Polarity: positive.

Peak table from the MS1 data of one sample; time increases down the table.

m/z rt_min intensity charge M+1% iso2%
556.584 17.07 1.1e1 - - -
422.332 17.07 1.1e1 - - -
476.410 17.07 8.1e0 - - -
610.636 17.08 2.5e1 - - -
652.663 17.08 2.4e1 - - -
392.293 17.08 1.6e1 - - -
567.569 17.09 1.8e1 - - -
136.022 17.09 1.2e1 - - -
182.971 17.09 1.2e1 - - -
679.702 17.09 1.0e1 - - -
583.471 17.09 8.1e0 - - -
441.302 17.10 3.3e1 - - -
538.539 17.10 2.9e1 - - -
419.318 17.10 2.6e1 - - -
586.529 17.10 1.7e1 - - -
732.729 17.10 1.3e1 - - -
184.983 17.10 1.0e1 - - -
638.659 17.11 2.1e1 - - -
600.546 17.11 1.7e1 - - -
511.490 17.11 1.2e1 - - -
149.029 17.11 7.6e0 - - -
585.519 17.11 7.2e0 - - -
602.564 17.12 3.5e1 - - -
632.610 17.12 3.0e1 - - -
540.548 17.12 2.4e1 - - -
664.669 17.12 1.8e1 - - -
112.093 17.12 1.8e1 - - -
495.468 17.12 1.1e1 - - -
469.921 17.12 5.1e0 - - -
414.269 17.12 1.9e1 - - -
512.504 17.12 1.9e1 - - -
647.609 17.12 1.7e1 - - -
124.091 17.12 1.2e1 - - -
495.454 17.12 1.1e1 - - -
606.587 17.13 3.8e1 - - -
592.584 17.13 3.5e1 - - -
604.576 17.13 3.3e1 - - -
550.539 17.13 3.1e1 - - -
595.593 17.13 2.4e1 - - -
112.015 17.13 1.1e1 - - -
582.594 17.14 2.9e1 - - -
441.295 17.14 2.7e1 - - -
674.674 17.14 2.4e1 - - -
652.645 17.14 2.2e1 - - -
111.020 17.14 1.9e1 - - -
637.654 17.14 1.4e1 - - -
141.955 17.14 1.2e1 - - -
146.981 17.15 3.6e1 - - -
523.485 17.15 1.7e1 - - -
102.092 17.15 1.3e1 - - -
518.464 17.15 1.1e1 - - -
616.580 17.16 2.4e1 - - -
531.385 17.16 2.3e1 - - -
139.992 17.16 1.0e1 - - -
650.659 17.17 2.8e1 1 58 -
601.565 17.17 1.2e1 - - -
672.656 17.17 1.8e1 - - -
561.501 17.17 1.5e1 - - -
581.593 17.18 2.1e1 - - -
565.538 17.18 2.1e1 - - -
546.505 17.18 2.0e1 - - -
612.517 17.18 8.1e0 - - -
562.527 17.19 3.3e1 - - -
576.551 17.19 3.1e1 - - -
522.500 17.19 2.5e1 - - -
217.108 17.20 3.2e1 - - -
685.213 17.20 2.8e1 - - -
565.551 17.20 2.6e1 - - -
638.647 17.20 2.5e1 - - -
526.427 17.20 1.9e1 - - -
147.934 17.20 1.8e1 - - -
391.294 17.20 1.7e1 - - -
304.977 17.20 1.4e1 - - -
552.551 17.21 3.4e1 - - -
524.514 17.21 2.7e1 - - -
659.634 17.21 1.2e1 - - -
527.540 17.21 1.0e1 - - -
466.432 17.21 9.4e0 - - -
576.537 17.22 3.3e1 1 61 -
419.318 17.22 3.2e1 - - -
553.542 17.22 1.9e1 - - -
698.213 17.23 3.7e1 - - -
650.666 17.23 3.5e1 - - -
265.964 17.23 2.8e1 - - -
635.633 17.23 1.8e1 - - -
604.574 17.23 3.8e1 - - -
568.580 17.23 2.6e1 - - -
579.559 17.23 2.4e1 - - -
158.970 17.23 2.3e1 - - -
571.489 17.23 1.4e1 - - -
712.236 17.23 1.1e1 - - -
716.690 17.23 9.1e0 - - -
215.128 17.24 3.0e1 - - -
560.522 17.24 2.0e1 - - -
534.501 17.25 2.4e1 - - -
591.570 17.25 1.8e1 - - -
111.016 17.25 1.5e1 - - -
494.487 17.25 1.0e1 - - -
606.589 17.26 3.9e1 - - -
582.600 17.26 3.2e1 - - -
265.968 17.26 2.9e1 - - -
536.512 17.26 2.6e1 - - -
642.585 17.26 2.0e1 - - -
421.336 17.26 1.5e1 - - -
105.954 17.26 1.4e1 - - -
677.676 17.26 9.4e0 - - -
449.390 17.26 9.1e0 - - -
136.020 17.26 9.1e0 - - -
470.472 17.26 7.2e0 - - -
536.522 17.27 2.5e1 - - -
672.644 17.27 1.8e1 - - -
545.490 17.27 1.1e1 - - -
234.968 17.27 1.0e1 - - -
576.544 17.28 3.4e1 - - -
647.641 17.28 2.2e1 - - -
586.526 17.28 2.1e1 - - -
414.280 17.28 1.5e1 - - -
512.540 17.28 1.5e1 - - -
355.284 17.28 3.9e1 1 23 -
413.262 17.28 2.5e1 - - -
563.527 17.28 2.2e1 - - -
539.539 17.28 2.0e1 - - -
535.498 17.28 1.3e1 - - -
197.984 17.28 8.1e0 - - -
676.677 17.29 2.5e1 - - -
359.231 17.29 1.4e1 - - -
558.488 17.29 1.3e1 - - -
630.593 17.30 2.2e1 - - -
567.565 17.30 2.1e1 - - -
658.617 17.30 1.6e1 - - -
704.715 17.30 1.3e1 - - -
597.507 17.30 1.3e1 - - -
552.543 17.31 3.7e1 - - -
596.603 17.31 3.0e1 - - -
158.966 17.31 2.9e1 - - -
564.553 17.31 2.9e1 - - -
649.629 17.31 1.6e1 - - -
550.534 17.32 2.8e1 - - -
548.516 17.32 2.4e1 - - -
631.593 17.32 2.1e1 - - -
684.223 17.32 1.3e1 - - -
746.759 17.32 8.8e0 - - -
521.475 17.33 1.4e1 - - -
149.938 17.33 1.0e1 - - -
103.956 17.34 2.1e1 - - -
520.495 17.34 1.6e1 - - -
406.343 17.34 2.1e1 - - -
664.666 17.34 1.7e1 - - -
508.491 17.34 1.6e1 - - -
576.553 17.35 3.6e1 - - -
217.106 17.35 3.0e1 - - -
677.688 17.35 1.5e1 - - -
365.887 17.35 1.4e1 - - -
359.247 17.35 1.4e1 - - -
105.963 17.35 1.1e1 - - -
698.213 17.35 1.0e1 - - -
662.673 17.36 2.6e1 - - -
229.144 17.36 1.7e1 - - -
141.963 17.36 1.4e1 - - -
495.458 17.36 1.2e1 - - -
173.077 17.36 1.1e1 - - -
527.421 17.36 6.1e0 - - -
552.553 17.37 3.1e1 - - -
182.970 17.37 1.0e1 - - -
356.293 17.37 9.1e0 - - -
570.608 17.37 8.5e0 - - -
568.574 17.38 3.1e1 - - -
670.611 17.38 1.9e1 - - -
553.548 17.38 1.5e1 - - -
603.559 17.38 1.4e1 - - -
112.086 17.38 1.4e1 - - -
257.145 17.38 1.0e1 - - -
170.097 17.38 8.7e0 - - -
742.742 17.38 6.1e0 - - -
129.988 17.39 2.1e1 - - -
565.548 17.39 1.7e1 - - -
547.484 17.39 1.6e1 - - -
111.019 17.39 1.4e1 - - -
526.519 17.39 3.2e1 - - -
595.600 17.39 2.3e1 - - -
583.579 17.39 1.5e1 - - -
488.369 17.39 1.4e1 - - -
663.495 17.39 1.4e1 - - -
646.621 17.40 3.1e1 - - -
441.302 17.40 1.6e1 - - -
620.445 17.40 1.0e1 - - -
229.151 17.41 1.4e1 - - -
250.181 17.41 1.4e1 - - -
147.938 17.41 1.3e1 - - -
234.967 17.41 9.1e0 - - -
597.493 17.41 7.1e0 - - -
524.519 17.42 2.6e1 - - -
663.456 17.42 2.2e1 - - -
533.470 17.42 1.8e1 - - -
545.468 17.42 1.5e1 - - -
631.600 17.42 1.4e1 - - -
618.591 17.43 3.6e1 - - -
636.637 17.43 3.5e1 - - -
550.522 17.44 2.9e1 1 55 -
658.630 17.44 2.5e1 - - -
644.621 17.44 2.0e1 - - -
665.692 17.44 1.3e1 - - -
702.671 17.45 1.5e1 - - -
466.430 17.45 1.2e1 - - -
517.448 17.45 7.1e0 - - -
259.152 17.45 1.3e1 - - -
590.568 17.46 3.1e1 - - -
578.558 17.46 3.0e1 - - -
638.653 17.46 2.2e1 - - -
621.443 17.46 2.0e1 - - -
688.676 17.46 1.8e1 - - -
508.488 17.46 1.7e1 - - -
581.589 17.46 1.6e1 - - -
469.931 17.46 9.1e0 - - -
559.492 17.47 1.5e1 - - -
124.089 17.47 1.4e1 - - -
226.954 17.48 3.9e1 - - -
511.524 17.48 1.1e1 - - -
385.284 17.48 1.0e1 - - -
215.127 17.49 2.2e1 - - -
587.535 17.49 1.3e1 - - -
675.672 17.49 1.1e1 - - -
660.647 17.50 2.7e1 - - -
534.497 17.50 2.3e1 - - -
663.651 17.50 1.1e1 - - -
592.581 17.50 3.9e1 - - -
413.269 17.50 2.8e1 - - -
635.622 17.50 2.5e1 - - -
681.673 17.50 5.1e0 - - -
550.524 17.51 3.7e1 - - -
582.594 17.51 3.3e1 - - -
399.318 17.51 2.3e1 - - -
548.523 17.51 2.0e1 - - -
408.351 17.51 1.2e1 - - -
536.509 17.52 3.2e1 - - -
576.552 17.52 2.5e1 - - -
512.533 17.52 1.8e1 - - -
570.583 17.52 1.7e1 - - -
606.590 17.53 3.7e1 - - -
217.107 17.53 2.7e1 - - -
616.584 17.53 2.3e1 - - -
508.478 17.53 2.0e1 - - -
646.630 17.54 2.5e1 - - -
588.540 17.54 2.1e1 - - -
764.506 17.54 5.8e0 - - -
648.643 17.55 3.3e1 - - -
632.609 17.55 3.2e1 - - -
538.526 17.55 2.9e1 - - -
215.124 17.55 2.6e1 - - -
591.560 17.55 1.7e1 - - -
589.553 17.55 1.6e1 - - -
549.519 17.55 1.5e1 - - -
557.478 17.55 1.2e1 - - -
596.615 17.56 3.0e1 - - -
676.665 17.56 2.0e1 - - -
619.591 17.56 1.6e1 - - -
662.646 17.56 2.5e1 - - -
565.562 17.56 2.0e1 - - -
716.696 17.56 1.4e1 - - -
585.498 17.56 1.3e1 - - -
444.337 17.56 7.1e0 - - -
662.658 17.57 2.2e1 - - -
532.476 17.57 1.4e1 - - -
147.934 17.57 1.0e1 - - -
564.548 17.58 2.5e1 - - -
326.872 17.59 2.0e1 - - -
136.023 17.59 9.1e0 - - -
646.616 17.60 2.5e1 - - -
574.525 17.60 2.0e1 - - -
692.712 17.60 1.8e1 - - -
703.706 17.60 1.6e1 - - -
610.625 17.61 3.1e1 - - -
783.185 17.61 3.0e1 - - -
656.625 17.61 1.9e1 - - -
612.561 17.61 1.8e1 - - -
197.976 17.61 1.2e1 - - -
273.169 17.61 3.9e1 - - -
576.552 17.61 2.9e1 - - -
232.014 17.61 1.9e1 - - -
698.652 17.61 1.4e1 - - -
399.311 17.61 1.3e1 - - -
841.797 17.61 1.2e1 - - -
129.986 17.62 3.4e1 - - -
217.103 17.62 3.3e1 - - -
602.557 17.62 2.4e1 - - -
530.841 17.62 1.9e1 - - -
190.990 17.62 1.7e1 - - -
634.876 17.63 3.4e1 - - -
662.667 17.63 2.7e1 - - -
413.261 17.63 2.7e1 - - -
770.829 17.64 2.9e1 - - -
802.798 17.64 1.9e1 - - -
611.652 17.64 1.7e1 - - -
567.883 17.64 9.7e0 - - -
550.533 17.65 3.2e1 - - -
664.672 17.65 2.6e1 1 57 -
537.906 17.65 2.3e1 - - -
573.513 17.65 2.1e1 - - -
802.775 17.65 2.1e1 - - -
773.810 17.65 1.6e1 - - -
702.681 17.65 1.5e1 - - -
668.613 17.65 1.4e1 - - -
507.450 17.65 1.0e1 - - -
604.575 17.66 4.0e1 - - -
622.625 17.66 3.6e1 - - -
702.850 17.66 3.4e1 - - -
129.990 17.66 3.3e1 - - -
734.777 17.66 2.4e1 - - -
102.092 17.66 1.4e1 - - -
684.644 17.66 1.2e1 - - -
977.785 17.66 1.0e1 - - -
578.560 17.67 3.8e1 - - -
632.606 17.67 3.4e1 - - -
646.608 17.67 2.5e1 - - -
593.576 17.67 2.3e1 - - -
524.512 17.67 2.3e1 - - -
741.877 17.67 1.7e1 - - -
656.601 17.67 1.5e1 - - -
717.542 17.67 6.7e0 - - -
673.878 17.67 1.9e1 - - -
672.631 17.67 1.3e1 - - -
583.575 17.67 1.1e1 - - -
610.617 17.68 3.5e1 - - -
580.587 17.68 3.0e1 - - -
491.425 17.68 6.1e0 - - -
650.647 17.69 2.4e1 - - -
658.620 17.69 2.4e1 - - -
588.540 17.69 2.2e1 - - -
644.612 17.69 2.0e1 - - -
250.181 17.69 1.3e1 - - -
685.640 17.69 7.1e0 - - -
605.576 17.70 1.9e1 - - -
600.549 17.70 1.7e1 - - -
545.465 17.70 1.5e1 - - -
576.554 17.71 3.8e1 - - -
680.726 17.71 1.5e1 - - -
541.553 17.71 1.3e1 - - -
462.855 17.71 1.0e1 - - -
624.641 17.72 3.1e1 - - -
540.535 17.72 2.5e1 - - -
581.573 17.72 1.6e1 - - -
648.642 17.72 3.8e1 - - -
413.271 17.72 3.4e1 - - -
550.543 17.72 3.2e1 - - -
524.504 17.72 2.7e1 - - -
635.631 17.72 2.5e1 - - -
487.393 17.72 8.1e0 - - -
634.613 17.73 3.9e1 - - -
632.609 17.73 3.6e1 - - -
564.555 17.73 3.5e1 - - -
604.585 17.73 3.4e1 - - -
538.528 17.73 3.4e1 - - -
582.602 17.73 3.1e1 - - -
536.521 17.73 2.4e1 - - -
362.930 17.74 3.6e1 - - -
149.936 17.74 1.8e1 - - -
406.324 17.74 1.8e1 - - -
273.169 17.75 3.7e1 - - -
690.677 17.75 1.6e1 - - -
612.533 17.75 1.2e1 - - -
634.627 17.76 3.5e1 - - -
607.592 17.76 2.1e1 - - -
676.656 17.77 2.0e1 - - -
565.561 17.77 1.9e1 - - -
512.516 17.77 1.7e1 - - -
449.357 17.77 1.1e1 - - -
552.542 17.78 3.7e1 - - -
609.453 17.78 3.5e1 - - -
615.550 17.78 1.4e1 - - -
593.594 17.78 2.2e1 - - -
236.973 17.79 1.5e1 - - -
686.668 17.80 2.1e1 - - -
733.622 17.81 2.1e1 - - -
269.894 17.82 3.7e1 - - -
103.509 17.82 3.5e1 - - -
650.665 17.82 2.5e1 - - -
108.962 17.83 2.2e1 - - -
465.789 17.83 4.0e1 - - -
487.728 17.84 1.8e1 - - -
155.975 17.85 3.2e1 - - -
158.005 17.85 3.0e1 - - -
255.911 17.85 1.4e1 - - -
126.961 17.86 2.6e1 - - -
478.718 17.86 8.8e0 - - -
240.896 17.88 2.4e1 - - -
444.737 17.88 1.8e1 - - -
176.969 17.89 2.3e1 - - -
492.725 17.90 1.7e1 - - -
418.781 17.91 1.4e1 - - -
122.969 17.91 1.1e1 - - -
452.781 17.91 9.1e0 - - -
365.805 17.91 7.8e0 - - -
377.798 17.93 1.2e1 - - -
268.890 17.93 1.1e1 - - -
278.891 17.93 9.1e0 - - -
131.969 17.94 2.3e1 - - -
180.993 17.94 2.0e1 - - -
148.471 17.94 1.9e1 - - -
302.899 17.94 1.6e1 - - -
144.983 17.94 3.9e1 - - -
